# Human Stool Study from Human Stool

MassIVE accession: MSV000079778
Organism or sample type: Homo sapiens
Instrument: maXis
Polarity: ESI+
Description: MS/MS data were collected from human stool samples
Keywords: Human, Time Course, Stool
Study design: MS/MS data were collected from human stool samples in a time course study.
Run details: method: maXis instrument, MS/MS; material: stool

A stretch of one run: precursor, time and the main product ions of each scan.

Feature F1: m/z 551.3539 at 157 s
107.992 4
131.937 4
155.071 3
171.057 3
199.105 4
219.139 4
271.129 4
275.186 3
286.165 3
293.239 4
313.184 4
327.234 4
354.199 3
465.242 6
481.266 4
547.382 4
549.341 4
551.354 100

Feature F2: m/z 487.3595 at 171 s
79.990 10
101.078 10
157.060 8
170.997 9
175.123 9
203.024 13
237.012 10
246.896 9
255.236 8
257.244 9
268.967 9
313.272 8
314.290 8
341.178 9
373.219 9
444.298 9
475.853 9
487.362 100

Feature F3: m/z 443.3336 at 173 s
132.010 10
145.905 10
147.816 8
150.101 8
152.073 10
185.016 12
199.040 10
274.969 8
299.158 8
315.150 8
323.258 8
328.324 9
341.036 9
391.432 10
422.365 11
427.175 8
441.324 10
443.333 100

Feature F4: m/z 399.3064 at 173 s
124.114 9
136.997 9
154.067 10
155.038 9
158.983 8
167.037 9
171.039 9
172.139 9
173.017 11
178.092 9
214.998 8
229.875 9
288.241 10
329.252 17
357.157 9
397.259 9
397.292 15
399.311 100

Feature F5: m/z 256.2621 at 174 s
109.042 11
111.078 10
115.972 10
117.963 23
120.084 15
122.109 10
135.112 14
139.054 10
143.096 10
146.076 12
161.131 12
176.119 9
202.877 10
203.013 9
210.883 10
213.874 11
239.125 10
256.262 100

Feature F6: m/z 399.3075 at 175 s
115.963 22
116.976 15
133.064 20
135.139 15
150.979 15
151.152 13
159.006 13
191.017 14
191.113 16
235.213 15
245.107 13
251.251 14
269.120 13
283.187 13
287.239 17
310.201 14
379.235 13
399.307 100

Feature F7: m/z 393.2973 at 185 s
116.989 16
118.966 14
140.000 15
149.024 100
150.025 18
156.975 18
158.999 18
167.036 15
173.010 15
174.989 19
185.013 46
189.007 15
199.024 21
203.022 17
209.088 16
313.168 19
331.180 22
393.294 20

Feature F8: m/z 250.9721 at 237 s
98.000 9
99.992 8
100.969 8
101.985 10
113.963 25
115.960 100
116.001 8
116.963 10
117.960 19
128.882 8
133.972 50
150.938 9
151.980 15
167.916 13
185.927 21
203.937 9
208.941 11
219.045 9

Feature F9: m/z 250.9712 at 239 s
97.993 7
99.992 8
115.960 100
132.923 7
133.970 32
134.975 8
136.922 7
143.084 8
149.940 7
167.915 10
168.930 9
172.858 6
179.922 7
185.928 18
187.890 7
188.883 6
188.969 7
204.958 7

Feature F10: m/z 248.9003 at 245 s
107.084 5
113.962 9
114.957 5
115.960 100
124.087 15
131.981 5
133.015 5
133.970 17
137.964 6
156.892 9
162.894 5
164.935 5
167.917 7
171.879 5
173.939 5
174.899 7
189.096 5
200.865 5

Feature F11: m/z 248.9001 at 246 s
81.028 7
98.988 8
113.966 18
115.960 100
117.040 10
129.974 8
131.974 8
133.970 36
161.010 9
174.896 15
184.959 8
192.908 8
197.871 8
203.877 8
212.864 8
218.874 8
220.769 9
237.903 8

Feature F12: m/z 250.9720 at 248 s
92.964 7
99.985 9
112.969 7
113.962 20
115.865 6
115.960 100
116.964 21
133.971 36
146.901 6
151.945 6
151.978 9
159.046 7
162.874 7
170.945 7
181.866 7
185.930 10
203.951 7
206.980 7

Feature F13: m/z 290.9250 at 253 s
93.071 11
113.964 32
115.960 100
118.000 20
122.993 10
128.892 10
133.970 34
154.020 9
172.910 10
174.901 16
176.887 9
198.018 11
206.869 9
209.944 11
237.909 21
247.878 10
254.842 11
255.878 11

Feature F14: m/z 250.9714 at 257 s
99.989 6
115.960 100
116.967 10
117.967 7
133.969 30
134.883 7
145.021 7
152.949 12
157.015 7
165.068 8
168.924 7
170.959 7
177.915 10
185.925 11
186.935 7
196.931 7
202.959 7
227.955 6

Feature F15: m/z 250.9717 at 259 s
97.968 10
97.991 15
113.964 12
115.960 100
116.005 11
116.963 10
131.064 13
133.970 37
137.003 11
159.015 10
179.901 10
185.932 13
188.980 11
198.165 10
222.898 11
225.117 10
227.830 11
230.889 11

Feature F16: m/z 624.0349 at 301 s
204.972 2
212.916 2
269.936 2
331.947 3
351.958 2
393.970 4
413.977 3
455.982 3
475.997 2
477.986 9
478.986 3
520.013 2
540.005 13
541.005 3
558.020 5
559.018 2
622.030 100
624.033 5

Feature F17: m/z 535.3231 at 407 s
126.975 9
153.020 13
201.125 8
222.103 9
254.928 12
271.116 9
276.973 9
287.006 8
295.003 9
308.957 11
322.986 8
327.237 9
329.243 8
379.367 10
411.262 8
464.059 9
468.286 8
535.323 100

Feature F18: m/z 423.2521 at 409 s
143.001 46
145.017 48
153.023 41
158.996 100
167.038 67
170.997 64
173.010 99
174.990 78
176.988 43
181.049 56
185.011 70
189.005 70
195.069 45
197.063 54
198.999 41
199.022 54
341.198 62
359.207 62

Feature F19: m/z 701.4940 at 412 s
194.999 6
313.196 7
326.209 7
327.226 82
328.232 26
328.309 6
338.190 6
351.246 8
353.201 8
371.164 16
373.232 100
374.233 25
375.243 9
377.275 6
391.224 6
526.102 6
619.833 6
665.403 6

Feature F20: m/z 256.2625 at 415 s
99.971 14
117.961 14
135.123 14
143.009 13
143.176 13
147.116 14
151.120 13
156.991 14
161.126 13
169.099 13
191.028 15
196.141 13
202.874 22
210.881 23
212.974 15
229.062 13
254.129 14
256.262 100

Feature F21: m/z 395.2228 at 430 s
143.000 61
155.036 34
156.981 43
158.994 86
167.036 38
170.997 63
173.011 97
174.988 100
181.051 34
184.986 46
185.009 46
187.002 42
187.025 45
189.006 81
190.999 72
199.026 84
313.168 44
331.177 69

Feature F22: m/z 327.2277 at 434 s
126.968 27
174.983 13
195.171 24
207.254 12
212.878 14
215.891 17
222.915 13
230.866 37
232.856 25
233.898 25
235.898 21
238.876 17
243.883 23
251.950 12
255.906 17
256.888 19
264.987 14
327.229 100

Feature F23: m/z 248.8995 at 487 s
102.039 8
113.964 12
114.962 14
115.960 100
117.969 8
119.046 8
128.880 9
131.974 10
133.971 34
138.057 8
141.952 9
161.890 9
164.008 8
173.960 8
174.893 11
198.986 9
226.931 8
236.825 8

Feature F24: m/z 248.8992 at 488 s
101.933 7
113.965 11
115.959 100
116.959 13
124.086 10
125.091 7
127.863 7
133.974 17
134.000 6
148.083 7
167.861 6
177.910 7
180.985 7
185.933 25
192.908 6
194.974 7
208.875 7
230.916 8

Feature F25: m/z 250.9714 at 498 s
98.987 7
113.963 14
115.960 100
131.988 8
132.905 7
133.968 18
133.987 7
136.009 8
152.026 7
152.948 12
159.963 7
167.916 11
168.930 9
186.935 7
187.928 8
188.961 7
225.129 7
248.006 7

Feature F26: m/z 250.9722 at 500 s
113.966 18
114.960 8
115.960 100
116.966 8
117.959 21
132.975 9
133.970 30
149.909 8
151.980 11
152.949 8
160.088 8
167.918 15
174.904 8
182.945 8
184.929 8
185.927 13
187.904 9
206.979 8

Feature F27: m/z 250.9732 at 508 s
92.062 6
97.998 9
98.986 6
107.088 7
114.959 7
115.960 100
117.962 8
117.999 14
133.972 41
135.116 6
144.980 6
167.919 7
170.952 7
175.079 10
176.975 6
180.101 6
180.945 7
188.976 7

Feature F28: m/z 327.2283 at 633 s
107.055 12
111.086 12
116.978 12
139.995 13
147.118 12
148.973 12
161.062 14
182.977 14
192.878 18
215.889 17
216.092 12
235.899 19
252.904 13
283.050 12
284.298 28
323.093 12
325.215 100
327.227 77

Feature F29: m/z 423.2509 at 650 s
155.014 21
155.033 22
158.993 31
170.995 50
173.012 65
174.991 59
177.007 30
181.054 39
184.986 33
185.011 79
186.982 21
187.019 23
189.007 100
199.001 24
199.024 31
213.046 23
341.195 27
359.206 43

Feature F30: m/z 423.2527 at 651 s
98.976 30
116.975 32
140.988 35
146.984 35
158.996 76
160.988 54
170.997 100
172.988 54
173.013 38
184.986 37
185.012 35
187.002 46
189.006 80
191.000 29
199.023 39
201.023 36
223.096 29
359.206 44

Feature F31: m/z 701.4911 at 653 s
162.066 8
188.097 7
227.114 7
285.234 7
299.164 6
327.225 57
328.226 13
329.240 11
330.232 7
371.171 13
371.213 8
371.256 7
373.232 100
374.234 23
375.210 7
375.236 7
469.918 7
698.178 7

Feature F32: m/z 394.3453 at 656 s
98.959 12
98.986 14
114.976 12
134.100 13
135.121 13
150.032 12
151.087 12
156.985 11
165.030 15
181.054 13
184.079 12
189.002 12
198.999 17
257.231 11
285.104 13
355.222 13
379.309 14
394.346 100

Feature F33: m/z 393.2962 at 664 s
65.063 9
116.969 8
131.001 11
149.024 100
152.998 7
155.037 9
167.035 7
173.004 10
179.035 9
184.985 11
185.009 16
186.005 7
189.006 8
199.028 9
205.111 9
222.198 7
313.161 12
393.294 17

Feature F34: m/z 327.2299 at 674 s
192.872 22
194.867 24
204.861 20
210.879 20
215.888 47
216.896 23
217.882 16
220.872 29
222.857 17
230.878 28
233.897 21
236.896 19
238.875 23
243.886 21
251.909 17
261.894 19
263.890 16
327.228 100

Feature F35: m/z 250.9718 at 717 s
56.078 11
73.066 15
97.990 14
112.903 11
113.967 15
115.960 100
116.961 12
131.978 11
132.927 12
133.971 39
141.966 11
151.980 11
152.945 25
158.983 16
188.880 12
203.954 11
210.960 12
226.952 12

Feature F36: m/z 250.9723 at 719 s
54.045 7
97.993 10
103.957 8
113.962 6
114.964 11
115.960 100
116.961 8
117.959 8
133.969 23
134.903 7
151.979 6
163.077 7
165.994 7
171.928 6
178.934 7
180.915 7
193.976 6
209.826 6

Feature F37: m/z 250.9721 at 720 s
97.970 5
98.988 5
99.989 6
111.871 6
113.964 10
114.946 5
115.960 100
116.962 6
133.970 32
134.971 6
148.951 7
152.875 7
153.976 5
167.918 12
168.924 7
185.925 6
210.954 5
214.913 6

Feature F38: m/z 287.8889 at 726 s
113.964 28
132.977 19
150.950 24
152.944 22
162.876 19
172.864 74
174.899 20
180.885 33
190.870 66
191.877 30
192.910 26
200.867 35
202.869 24
202.891 19
208.881 100
226.892 56
237.910 19
286.219 20

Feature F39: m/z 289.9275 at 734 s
113.963 18
115.961 100
120.956 13
133.973 28
152.988 11
156.887 12
157.897 15
172.863 11
174.898 22
180.890 21
186.902 19
189.871 11
190.873 21
192.908 24
208.888 12
228.948 12
249.269 14
283.873 12

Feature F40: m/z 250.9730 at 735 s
99.989 13
104.057 10
115.960 100
116.961 9
117.961 10
132.923 9
133.970 29
134.913 9
151.989 9
169.017 8
191.930 8
192.945 9
196.075 10
203.939 12
224.840 9
224.887 9
232.871 9
245.904 9

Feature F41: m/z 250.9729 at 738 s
99.987 20
100.007 7
102.013 8
113.963 19
114.952 8
115.960 100
116.975 15
117.962 12
121.898 7
133.969 29
137.968 7
145.016 12
152.949 7
154.003 7
168.933 8
169.941 7
208.947 7
224.887 7

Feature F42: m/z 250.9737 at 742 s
97.991 13
115.960 100
117.957 7
131.976 7
133.897 8
133.970 32
151.948 8
151.978 8
152.948 7
167.915 8
186.935 8
190.948 9
203.872 8
203.937 10
206.983 14
208.946 7
214.081 8
216.908 8

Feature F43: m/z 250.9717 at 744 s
93.975 9
113.962 12
115.960 100
116.966 8
117.961 13
133.969 47
152.948 17
158.020 9
162.933 9
167.919 13
170.958 9
173.873 9
194.919 9
199.878 9
203.941 14
208.111 9
211.986 9
212.907 9

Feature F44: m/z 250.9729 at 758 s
85.039 14
92.094 16
97.994 14
115.961 100
116.932 13
117.997 18
133.972 42
137.971 12
151.145 15
159.920 13
167.918 16
174.910 12
185.926 18
190.910 14
193.979 18
201.884 13
203.937 12
226.961 13

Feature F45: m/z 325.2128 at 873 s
116.967 9
149.024 15
164.069 9
174.992 15
176.027 9
184.230 10
185.137 10
194.869 10
215.891 9
217.889 9
220.862 15
232.864 9
239.082 9
245.029 14
271.217 10
285.276 9
323.190 9
325.212 100

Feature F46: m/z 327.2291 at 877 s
117.980 5
121.929 4
128.109 4
133.105 5
136.116 4
149.024 5
196.972 8
209.245 4
226.892 6
228.896 7
232.104 4
233.199 4
235.051 4
247.255 4
268.308 4
324.145 4
325.211 21
327.228 100

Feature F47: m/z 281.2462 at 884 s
95.085 17
108.106 15
109.107 16
112.119 12
114.968 12
122.038 12
125.119 13
140.120 14
142.955 12
145.102 12
149.024 100
150.027 26
158.065 12
175.147 13
197.000 14
213.174 12
239.141 13
240.260 12

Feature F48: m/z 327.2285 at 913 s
116.972 19
126.965 20
149.019 23
192.872 29
194.872 20
202.866 20
210.885 27
215.890 54
220.871 31
230.862 42
233.898 47
238.877 40
243.881 33
245.879 23
261.902 37
263.889 24
325.210 22
327.228 100

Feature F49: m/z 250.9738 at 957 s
113.965 21
115.959 100
117.958 10
117.996 7
133.971 35
151.909 8
156.075 8
156.982 7
167.890 7
169.918 7
180.005 10
186.929 11
192.906 9
211.983 8
218.151 9
222.162 8
228.882 7
233.874 8

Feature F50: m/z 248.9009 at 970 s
113.965 18
115.960 100
115.980 6
125.088 5
131.933 5
133.971 21
135.924 6
144.951 5
147.005 5
152.073 6
160.924 5
167.912 6
170.906 5
172.973 5
190.874 7
207.865 5
208.886 6
208.944 5

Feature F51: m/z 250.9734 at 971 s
96.938 9
97.995 10
99.986 9
104.106 9
113.963 14
114.972 10
115.961 100
117.961 15
131.923 9
133.102 8
133.970 47
167.917 11
170.967 9
172.963 9
176.156 11
176.919 10
211.905 8
247.034 8

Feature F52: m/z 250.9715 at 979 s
79.070 6
95.088 7
97.990 20
113.964 10
114.964 7
115.960 100
117.963 11
124.959 7
133.970 21
167.917 14
170.909 6
171.908 8
185.937 12
186.941 6
210.925 7
211.986 9
223.098 6
245.835 7

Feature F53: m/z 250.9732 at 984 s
97.994 17
99.880 9
113.965 18
115.961 100
116.959 24
133.971 62
149.907 10
152.947 10
155.865 9
165.022 8
176.098 12
190.852 10
192.903 11
201.944 9
202.863 10
218.104 9
232.880 9
236.143 10

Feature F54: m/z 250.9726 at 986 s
97.993 12
114.981 10
115.961 100
116.961 13
121.024 12
133.971 45
145.018 12
166.925 11
167.950 11
169.912 12
177.912 19
178.915 17
185.930 11
201.864 11
202.008 12
213.854 12
217.907 11
219.884 11

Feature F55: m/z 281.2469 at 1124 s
93.058 9
105.067 8
107.086 8
118.858 9
121.101 9
127.114 9
131.003 9
133.070 11
136.119 10
137.129 9
149.024 100
150.025 11
151.112 17
153.072 10
154.000 9
165.160 8
209.104 9
212.119 15

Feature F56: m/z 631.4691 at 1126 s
135.116 5
138.006 5
140.066 5
155.014 5
181.102 5
184.122 5
247.052 6
273.211 7
282.288 5
325.212 5
327.229 100
327.345 5
328.232 20
329.241 14
351.254 6
364.190 5
445.686 6
495.813 5

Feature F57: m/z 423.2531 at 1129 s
116.974 68
158.975 42
158.996 67
167.037 100
170.994 83
173.011 95
174.991 83
181.052 35
184.988 42
185.010 91
187.030 35
189.002 74
191.004 53
195.071 51
199.004 54
199.028 50
341.196 77
395.219 41

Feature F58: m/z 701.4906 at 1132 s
192.040 8
297.256 8
301.228 7
327.227 100
327.284 9
328.228 16
330.691 8
351.254 21
371.149 12
371.207 7
371.248 15
373.233 91
373.318 8
374.236 18
375.231 11
405.185 7
416.033 10
550.829 8

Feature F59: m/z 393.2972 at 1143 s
134.099 14
135.114 8
140.986 9
149.024 100
150.028 10
156.980 13
158.996 19
167.010 8
174.989 8
179.139 8
181.050 9
189.000 10
189.027 8
203.022 8
213.041 14
256.094 9
313.166 11
393.303 9

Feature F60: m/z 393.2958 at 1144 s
85.016 9
95.086 7
134.096 11
149.023 100
150.030 8
156.979 10
167.039 8
170.997 11
174.991 12
181.058 8
189.006 10
195.070 8
199.023 9
213.073 7
257.044 7
313.168 12
324.259 8
331.175 10

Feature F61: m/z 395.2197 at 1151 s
156.979 27
157.018 24
158.995 39
170.994 49
173.010 48
174.990 100
181.051 34
184.986 61
185.009 48
187.027 27
189.005 63
191.002 23
195.069 25
199.001 25
199.025 25
313.165 38
331.180 45
349.186 37

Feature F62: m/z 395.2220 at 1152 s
116.974 29
131.001 36
158.996 39
160.989 24
167.035 27
170.995 71
173.012 50
174.990 100
176.985 25
181.053 34
184.985 50
185.011 79
186.985 33
189.004 65
191.003 27
199.004 40
313.164 30
331.181 33

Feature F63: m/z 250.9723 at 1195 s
90.900 7
93.010 7
97.993 7
113.964 14
114.964 12
115.961 100
116.958 11
119.959 8
132.928 7
133.970 19
144.927 7
152.946 11
167.916 20
169.948 7
171.898 7
188.872 8
221.091 7
225.123 8

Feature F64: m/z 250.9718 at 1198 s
95.088 10
99.940 9
99.985 12
113.966 9
114.965 18
115.960 100
116.960 13
118.077 9
133.971 28
134.976 9
138.990 12
149.065 10
156.892 13
159.114 9
188.842 9
192.937 9
194.004 10
203.942 13
